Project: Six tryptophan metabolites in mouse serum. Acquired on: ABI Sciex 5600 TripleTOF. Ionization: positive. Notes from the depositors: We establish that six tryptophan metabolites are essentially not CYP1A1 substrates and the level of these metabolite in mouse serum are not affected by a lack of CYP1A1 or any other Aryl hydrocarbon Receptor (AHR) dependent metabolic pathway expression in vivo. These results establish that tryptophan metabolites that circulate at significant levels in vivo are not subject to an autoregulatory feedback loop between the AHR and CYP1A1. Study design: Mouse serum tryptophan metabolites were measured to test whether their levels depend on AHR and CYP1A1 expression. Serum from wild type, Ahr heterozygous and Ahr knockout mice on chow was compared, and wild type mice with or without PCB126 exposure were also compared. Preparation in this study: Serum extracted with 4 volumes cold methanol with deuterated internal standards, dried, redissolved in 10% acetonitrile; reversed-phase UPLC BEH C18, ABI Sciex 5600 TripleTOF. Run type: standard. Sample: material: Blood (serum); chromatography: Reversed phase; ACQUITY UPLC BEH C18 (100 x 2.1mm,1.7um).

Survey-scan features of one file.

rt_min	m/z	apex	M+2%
8.00	204.0955	6.7e1	-
8.04	371.2043	1.2e2	-
8.04	295.8524	9.1e1	-
8.04	287.1427	6.8e1	-
8.04	351.1013	6.0e1	-
8.08	372.1022	1.3e2	-
8.08	505.3337	1.2e2	-
8.08	151.1115	1.1e2	-
8.08	153.1278	8.5e1	-
8.08	97.9995	7.6e1	-
8.08	237.1071	6.8e1	-
8.12	171.0630	8.2e2	-
8.12	236.1668	7.5e2	-
8.12	371.1006	2.5e2	-
8.12	327.1767	1.4e2	-
8.12	316.1851	1.1e2	-
8.12	387.1999	8.4e1	-
8.12	187.9235	7.8e1	-
8.12	533.3250	7.7e1	-
8.12	200.0948	6.0e1	-
8.12	191.1046	5.5e1	-
8.12	94.9647	5.3e1	-
8.16	233.0782	5.7e2	-
8.16	184.9861	2.7e2	-
8.16	417.2430	2.7e2	-
8.16	432.2705	2.2e2	-
8.16	393.2958	1.9e2	-
8.16	140.9946	1.8e2	-
8.16	155.0697	1.5e2	-
8.16	223.1271	1.4e2	-
8.16	207.0996	1.2e2	-
8.16	54.4968	1.2e2	-
8.16	309.1285	1.1e2	-
8.16	235.1321	9.7e1	-
8.16	109.1003	8.8e1	-
8.16	253.9088	8.4e1	-
8.16	226.9136	8.0e1	-
8.16	56.9421	6.4e1	-
8.16	57.9348	4.8e1	-
8.20	241.8859	3.3e2	-
8.20	236.9385	2.9e2	-
8.20	447.2890	2.2e2	-
8.20	219.8984	2.0e2	-
8.20	459.2573	1.4e2	-
8.20	149.0586	1.3e2	-
8.20	184.8850	1.2e2	-
8.20	475.2840	9.6e1	-
8.20	213.1473	8.0e1	-
8.20	80.9444	7.4e1	-
8.24	251.1848	8.3e1	-
8.24	155.1062	6.7e1	-
8.24	205.0852	6.5e1	-
8.24	139.0756	5.6e1	-
8.32	330.0877	3.0e2	-
8.32	373.1835	2.4e2	-
8.32	293.8565	1.7e2	-
8.32	256.0789	1.3e2	-
8.32	261.1306	1.2e2	-
8.32	309.2044	8.7e1	-
8.32	296.8606	7.9e1	-
8.32	226.9521	7.8e1	-
8.32	141.0705	5.7e1	-
8.36	162.0757	6.8e2	-
8.36	117.9341	6.8e2	-
8.36	279.1582	4.1e2	-
8.36	195.9112	3.2e2	-
8.36	239.0881	2.8e2	-
8.36	279.0920	2.3e2	-
8.36	401.2163	2.2e2	-
8.36	395.2615	1.9e2	-
8.36	111.0087	1.4e2	-
8.36	183.1012	1.1e2	-
8.36	165.0885	1.0e2	-
8.36	130.1584	5.9e1	-
8.40	343.1058	5.5e2	-
8.40	321.1239	5.0e2	-
8.40	341.0902	2.9e2	-
8.40	349.1891	1.7e2	-
8.40	275.1600	1.5e2	-
8.40	287.1498	1.4e2	-
8.40	358.1999	1.4e2	-
8.40	369.1943	1.4e2	-
8.40	201.0727	1.2e2	-
8.40	120.9681	1.0e2	-
8.40	73.9442	9.9e1	-
8.40	134.0798	9.7e1	-
8.44	160.0764	4.0e2	-
8.52	489.3013	1.3e2	-
8.52	309.1683	1.1e2	-
8.52	117.9582	9.5e1	-
8.55	299.1473	2.8e2	-
8.55	239.1254	2.2e2	-
8.55	367.2679	1.8e2	-
8.55	425.3061	1.8e2	-
8.55	126.9582	1.8e2	-
8.55	125.9633	1.8e2	-
8.55	481.2556	1.7e2	-
8.55	123.9653	1.6e2	-
8.55	272.1554	1.6e2	-
8.55	129.0526	1.4e2	-
8.55	185.9225	1.4e2	-
8.55	171.1002	1.3e2	-
8.55	467.3223	1.3e2	-
8.55	111.9680	1.2e2	-
8.55	230.8904	1.1e2	-
8.55	445.1162	1.1e2	-
8.55	327.1767	9.4e1	-
8.55	123.0800	9.1e1	-
8.59	91.0128	2.4e2	-
8.59	249.1854	2.3e2	-
8.59	357.1862	2.2e2	-
8.59	327.1997	2.1e2	-
8.59	223.1331	1.8e2	-
8.59	138.9742	1.7e2	-
8.59	223.9852	1.5e2	-
8.59	151.0351	1.4e2	-
8.59	761.5826	1.4e2	-
8.59	154.9665	1.4e2	-
8.59	225.1089	1.2e2	-
8.59	397.1868	1.2e2	-
8.59	144.9822	9.4e1	-
8.59	103.9553	6.6e1	-
8.59	267.1203	6.4e1	-
8.63	251.1249	1.6e2	-
8.63	209.1146	1.6e2	-
8.63	110.9599	1.5e2	-
8.63	243.8832	1.4e2	-
8.63	355.1080	1.3e2	-
8.63	136.1126	1.3e2	-
8.63	235.1305	1.2e2	-
8.63	253.1793	1.1e2	-
8.67	184.1148	6.5e2	-
8.71	347.1827	1.7e2	-
8.71	475.2860	1.1e2	-
8.71	323.1468	1.0e2	-
8.71	186.9803	6.8e1	-
8.75	389.2491	4.7e2	-
8.75	293.8545	3.3e2	-
8.75	277.1003	1.7e2	-
8.75	265.1813	1.5e2	-
8.75	445.2792	1.4e2	-
8.75	293.1960	1.4e2	-
8.75	345.1868	1.2e2	-
8.75	325.1617	9.8e1	-
8.75	253.9092	9.0e1	-
8.75	249.1447	8.6e1	-
8.75	70.9912	7.9e1	-
8.79	257.2456	3.3e2	-
8.79	358.2036	2.6e2	-
8.79	251.1835	2.2e2	-
8.79	295.1515	2.2e2	-
8.79	156.0412	1.9e2	-
8.79	336.1287	1.8e2	-
8.79	153.0525	1.6e2	-
8.79	183.0621	1.6e2	-
8.79	101.0580	1.3e2	-
8.79	109.9432	1.1e2	-
8.79	97.9541	8.7e1	-
8.79	172.9564	8.3e1	-
8.79	59.0490	7.7e1	-
8.79	165.0898	6.5e1	-
8.87	191.1038	1.2e2	-
8.87	267.1569	6.4e1	-
8.91	417.1650	3.5e2	-
8.91	783.5707	1.2e2	-
8.91	223.9882	1.2e2	-
8.91	193.1227	1.2e2	-
8.91	314.9068	1.1e2	-
8.91	235.1676	9.6e1	-
8.91	161.0131	8.9e1	-
8.91	262.8577	8.0e1	-
8.91	295.8518	7.9e1	-
8.91	398.7630	6.5e1	-
8.91	103.9555	4.3e1	-
8.95	781.5577	5.1e2	-
8.95	239.0890	3.5e2	-
8.95	387.2327	3.1e2	-
8.95	309.1320	2.9e2	-
8.95	483.3517	2.6e2	-
8.95	275.8887	2.3e2	-
8.95	301.1415	2.1e2	-
8.95	138.9781	1.8e2	-
8.95	293.1374	1.8e2	-
8.95	115.9391	1.5e2	-
8.95	233.1145	1.4e2	-
8.95	363.0743	1.2e2	-
8.95	237.1478	1.2e2	-
8.95	237.1104	1.2e2	-
8.95	330.1934	1.2e2	-
8.95	277.1390	1.1e2	-
8.95	215.0888	1.0e2	-
8.95	138.9712	9.4e1	-
8.99	118.0857	4.4e2	-
8.99	285.1311	4.1e2	-
8.99	71.9289	4.0e2	-
8.99	313.9054	2.9e2	-
8.99	784.5887	2.7e2	-
8.99	279.0917	2.3e2	-
8.99	393.2972	2.2e2	-
8.99	153.1251	2.1e2	-
8.99	237.8632	1.6e2	-
8.99	261.1315	1.6e2	-
8.99	221.1167	1.5e2	-
8.99	211.1326	1.5e2	-
8.99	139.9900	1.5e2	-
8.99	185.0774	1.4e2	-
8.99	155.1060	1.4e2	-
8.99	387.2014	1.4e2	-
8.99	62.0240	1.3e2	-
8.99	181.1232	1.3e2	-
8.99	293.1709	1.2e2	-
8.99	130.1585	1.2e2	-
8.99	307.1524	1.1e2	-
8.99	387.8257	8.2e1	-
8.99	315.8418	7.4e1	-
8.99	511.3508	6.3e1	-
8.99	115.0747	5.9e1	-
9.03	381.1809	8.9e1	-
9.07	337.2230	1.0e2	-
9.07	201.0738	7.4e1	-
9.11	222.1463	1.6e2	-
9.11	153.0521	1.3e2	-
9.11	140.9974	1.1e2	-
9.11	245.0994	8.4e1	-
9.11	197.1154	8.0e1	-
9.11	167.9169	7.3e1	-
9.11	121.9682	6.9e1	-
9.11	200.0965	6.5e1	-
9.15	321.1220	8.1e2	-
9.15	329.1938	4.5e2	-
9.15	172.9768	3.9e2	-
9.15	426.3129	3.3e2	-
9.15	327.1805	2.9e2	-
9.15	358.1983	2.8e2	-
9.15	371.1015	2.7e2	-
9.15	341.0926	2.4e2	-
9.15	373.1827	2.4e2	-
9.15	401.2121	2.2e2	-
9.15	171.0996	1.9e2	-
9.15	134.0799	1.9e2	-
9.15	332.2079	1.4e2	-
9.15	119.0879	1.4e2	-
9.15	397.1824	1.4e2	-
9.15	183.0638	1.2e2	-
9.15	432.2720	1.2e2	-
9.15	285.2803	1.0e2	-
9.15	184.1163	1.0e2	-
9.15	214.1133	9.1e1	-
9.15	54.4970	6.9e1	-
9.15	100.1121	4.1e1	-
9.19	445.2772	4.5e2	-
9.19	780.5538	4.5e2	-
9.19	349.1874	3.9e2	-
9.19	373.2199	3.4e2	-
9.19	393.2066	3.2e2	-
9.19	205.0848	2.7e2	-
9.19	311.1468	2.6e2	-
9.19	453.3045	2.3e2	-
9.19	135.9261	2.3e2	-
9.19	275.1613	2.0e2	-
9.19	368.2662	1.8e2	-
9.19	414.2676	1.6e2	-
9.19	154.9664	1.6e2	-
9.19	294.8636	1.4e2	-
9.19	263.1278	1.1e2	-
9.19	296.8649	9.2e1	-
9.19	53.9396	8.6e1	-
9.19	52.0059	6.8e1	-
9.23	113.0591	6.2e1	-
9.23	158.0027	5.7e1	-
9.23	193.0842	4.1e1	-
9.27	425.3112	1.2e2	-
9.27	258.1423	6.2e1	-
9.31	341.0332	8.8e2	-
9.31	305.1594	1.6e2	-
9.31	309.1677	1.1e2	-
9.31	392.8145	1.0e2	-
9.31	385.2204	5.6e1	-
9.35	156.9660	3.7e2	-
9.35	277.1407	2.6e2	-
9.35	61.0394	2.2e2	-
9.35	365.1942	1.9e2	-
9.35	371.2062	1.6e2	-
9.35	349.1940	1.6e2	-
9.35	253.1418	1.6e2	-
9.35	481.2589	1.5e2	-
9.35	265.1782	1.1e2	-
9.35	75.0444	1.1e2	-
9.35	352.2401	1.1e2	-
9.43	512.3441	7.9e1	-
9.43	293.1360	7.3e1	-
9.43	237.1085	7.0e1	-
9.43	234.0996	6.6e1	-
9.47	261.1303	1.2e2	-
9.47	117.9589	5.8e1	-
9.51	293.1962	1.6e2	-
9.51	313.1430	1.6e2	-
9.51	307.1868	1.3e2	-
9.51	429.2429	9.5e1	-
9.51	125.0946	9.2e1	-
9.51	204.0988	9.0e1	-
9.51	505.3362	8.6e1	-
9.51	253.9081	8.2e1	-
9.51	251.1616	8.2e1	-
9.51	281.1362	6.6e1	-
9.51	67.5221	5.7e1	-
9.54	781.5555	3.6e2	-
9.54	301.1618	3.4e2	-
9.54	219.8975	2.9e2	-
9.54	239.1238	2.4e2	-
9.54	271.1157	2.3e2	-
9.54	102.0912	2.1e2	-
9.54	256.0806	2.0e2	-
9.54	191.9366	1.8e2	-
9.54	357.1878	1.6e2	-
9.54	353.1565	1.6e2	-
9.54	279.1566	1.4e2	-
9.54	195.1355	1.2e2	-
9.54	327.1401	1.0e2	-
9.54	301.1378	9.8e1	-
9.54	207.1361	8.1e1	-
9.54	169.1208	7.3e1	-
9.54	247.8913	6.9e1	-
9.58	235.1304	1.1e2	-
9.62	183.1353	1.0e3	-
9.62	327.1768	1.4e2	-
9.62	316.1794	1.3e2	-
9.66	187.0628	4.4e2	-
9.66	171.0625	4.0e2	-
9.66	337.2221	1.2e2	-
9.66	213.1474	9.1e1	-
9.66	230.8895	7.8e1	-
9.66	287.1474	6.8e1	-
9.66	253.1037	6.5e1	-
9.66	356.2816	6.3e1	-
9.70	142.9647	2.1e2	-
9.70	305.1571	1.6e2	-
9.70	341.1572	1.0e2	-
9.70	332.2124	8.9e1	-
9.70	172.9562	8.1e1	-
9.70	183.0645	7.7e1	-
9.70	285.2784	7.5e1	-
9.74	173.0782	3.9e2	-
9.74	313.1622	3.3e2	-
9.74	358.2010	2.5e2	-
9.74	369.1907	2.3e2	-
9.74	99.9691	2.3e2	-
9.74	432.2782	2.2e2	-
9.74	414.2662	1.8e2	-
9.74	761.5833	1.6e2	-
9.74	139.9636	1.6e2	-
9.74	263.1594	1.6e2	-
9.74	80.0490	1.6e2	-
9.74	338.2179	1.5e2	-
9.74	73.9453	1.4e2	-
9.74	139.1112	1.4e2	-
9.74	234.0959	1.3e2	-
9.74	112.0061	1.3e2	-
9.74	109.9431	1.3e2	-
9.74	327.0797	1.1e2	-
9.74	398.7590	1.1e2	-
9.74	249.1451	1.0e2	-
9.74	91.5045	1.0e2	-
9.74	155.0685	9.9e1	-
9.74	210.9340	8.7e1	-
9.74	251.1260	8.4e1	-
9.74	383.1688	7.8e1	-
9.74	54.4971	5.9e1	-
9.78	349.1912	1.3e2	-
9.78	437.2377	8.0e1	-
9.78	445.1205	6.4e1	-
9.82	185.9238	6.1e1	-
9.86	101.9633	7.4e1	-
9.86	297.1325	6.1e1	-
9.90	179.1059	1.4e2	-
9.90	257.2485	1.3e2	-
9.90	235.1676	1.2e2	-
9.90	261.1298	8.9e1	-
9.90	139.9869	8.8e1	-
9.90	253.9093	7.3e1	-
9.94	389.2519	1.1e3	-
9.94	128.9504	4.3e2	-
9.94	255.0592	3.9e2	-
9.94	526.2919	3.6e2	-
9.94	341.0930	3.0e2	-
9.94	387.2018	2.7e2	-
9.94	348.8851	2.5e2	-
9.94	481.2623	2.4e2	-
9.94	499.2069	2.3e2	-
9.94	395.2630	2.2e2	-
9.94	128.9681	2.1e2	-
9.94	373.1803	2.0e2	-
9.94	69.0448	1.7e2	-
9.94	309.2291	1.7e2	-
9.94	383.2049	1.6e2	-
9.94	56.0494	1.4e2	-
9.94	393.2130	1.1e2	-
9.94	100.1116	8.1e1	-
9.94	141.0704	8.0e1	-
9.94	209.1519	7.8e1	-
